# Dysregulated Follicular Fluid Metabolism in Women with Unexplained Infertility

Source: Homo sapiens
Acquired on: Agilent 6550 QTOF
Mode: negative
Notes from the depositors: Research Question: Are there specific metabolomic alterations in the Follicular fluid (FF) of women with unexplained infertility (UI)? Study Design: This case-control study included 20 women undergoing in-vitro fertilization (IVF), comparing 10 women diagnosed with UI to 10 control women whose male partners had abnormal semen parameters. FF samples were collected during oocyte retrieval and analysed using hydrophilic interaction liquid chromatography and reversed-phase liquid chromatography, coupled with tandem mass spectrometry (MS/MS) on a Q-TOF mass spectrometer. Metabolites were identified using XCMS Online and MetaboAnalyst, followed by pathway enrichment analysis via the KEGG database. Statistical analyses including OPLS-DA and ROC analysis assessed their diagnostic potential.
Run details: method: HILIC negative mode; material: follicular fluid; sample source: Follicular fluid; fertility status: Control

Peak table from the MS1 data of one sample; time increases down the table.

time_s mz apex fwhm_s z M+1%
416 117.018 1.8e3 23 - -
433 275.822 3.0e3 68 - -
442 273.825 3.2e3 59 - -
464 221.117 2.2e3 81 - -
467 659.391 1.6e4 44 1 40
467 649.363 2.6e3 40 1 38
467 226.977 1.4e3 21 - -
471 727.378 2.3e3 37 1 38
481 362.937 3.4e3 65 - -
485 164.834 8.2e3 425 - -
485 498.911 1.8e3 63 1 28
491 650.863 2.1e3 64 - -
493 345.077 1.6e3 26 - -
495 112.984 4.2e4 111 - -
495 160.841 2.8e4 425 - -
495 384.933 1.2e4 76 - -
495 204.969 7.0e3 86 - -
495 514.890 5.7e3 63 1 12
498 248.959 3.5e4 84 1 6
499 154.972 1.4e4 86 1 4
499 378.916 8.4e3 66 - -
499 520.907 3.5e3 78 - -
500 162.838 2.5e4 427 - -
504 113.988 1.3e3 77 - -
507 226.976 1.4e3 41 - -
509 129.054 5.8e3 102 - -
514 174.827 8.8e3 130 - -
521 172.829 2.0e4 128 - -
523 176.824 2.6e3 115 - -
524 168.834 1.5e4 134 - -
526 170.832 2.3e4 132 - -
529 173.829 1.6e3 111 - -
535 128.034 1.1e4 24 - -
540 132.866 1.2e4 284 - -
543 171.832 1.6e3 97 - -
554 265.147 1.4e3 8 - -
557 169.012 1.8e3 44 - -
558 134.864 1.3e4 285 - -
558 180.987 2.3e3 38 - -
565 136.861 5.0e3 257 - -
566 175.041 2.8e3 367 - -
572 192.990 1.6e3 20 - -
585 252.996 1.8e3 40 - -
591 130.991 2.7e3 38 - -
593 165.018 1.5e3 31 - -
598 397.204 1.3e3 32 - -
601 110.975 2.2e3 54 - -
602 165.014 1.3e3 7 - -
612 254.912 1.3e3 51 - -
622 190.998 1.3e3 9 - -
623 263.101 2.3e3 20 - -
625 266.149 1.5e3 24 - -
632 174.952 2.0e3 4 - -
636 194.945 8.8e3 157 - -
637 165.018 1.6e3 48 - -
637 414.844 1.3e3 48 - -
640 258.996 1.4e3 13 - -
641 252.996 2.1e3 52 - -
642 397.203 1.5e3 98 - -
644 176.934 1.2e4 155 - -
645 158.924 2.6e3 135 - -
645 226.994 1.7e3 50 - -
648 292.922 1.7e3 154 - -
649 156.995 2.1e3 77 - -
652 180.988 4.3e3 90 - -
652 230.987 1.8e3 48 - -
662 391.283 1.6e4 35 1 26
662 291.009 1.7e3 97 - -
663 260.021 5.0e3 51 - -
667 252.995 1.8e3 17 - -
667 186.997 1.4e3 19 - -
667 176.997 1.3e3 111 - -
670 226.995 1.7e3 16 - -
671 193.034 1.5e3 40 - -
671 267.144 1.4e3 29 - -
671 190.999 1.3e3 11 - -
673 192.988 4.6e3 119 - -
673 252.997 2.4e3 38 - -
673 309.168 1.6e3 16 - -
674 230.989 2.1e3 65 - -
674 130.050 1.4e3 114 - -
679 498.288 1.7e3 71 - -
679 244.985 1.4e3 20 - -
683 125.023 1.3e3 42 - -
685 267.145 1.7e3 11 - -
685 164.999 1.3e3 8 - -
686 349.109 2.5e3 58 - -
688 147.024 1.9e3 12 - -
689 236.993 1.4e3 22 - -
690 165.018 1.5e3 74 - -
694 133.012 5.8e3 213 - -
695 258.995 1.3e3 6 - -
695 206.992 1.3e3 24 - -
696 194.988 2.1e3 111 - -
697 171.831 1.4e3 56 - -
698 130.991 3.1e3 97 - -
699 147.028 2.4e3 5 - -
699 242.986 1.7e3 88 - -
699 326.029 1.6e3 57 - -
700 170.989 1.5e3 21 - -
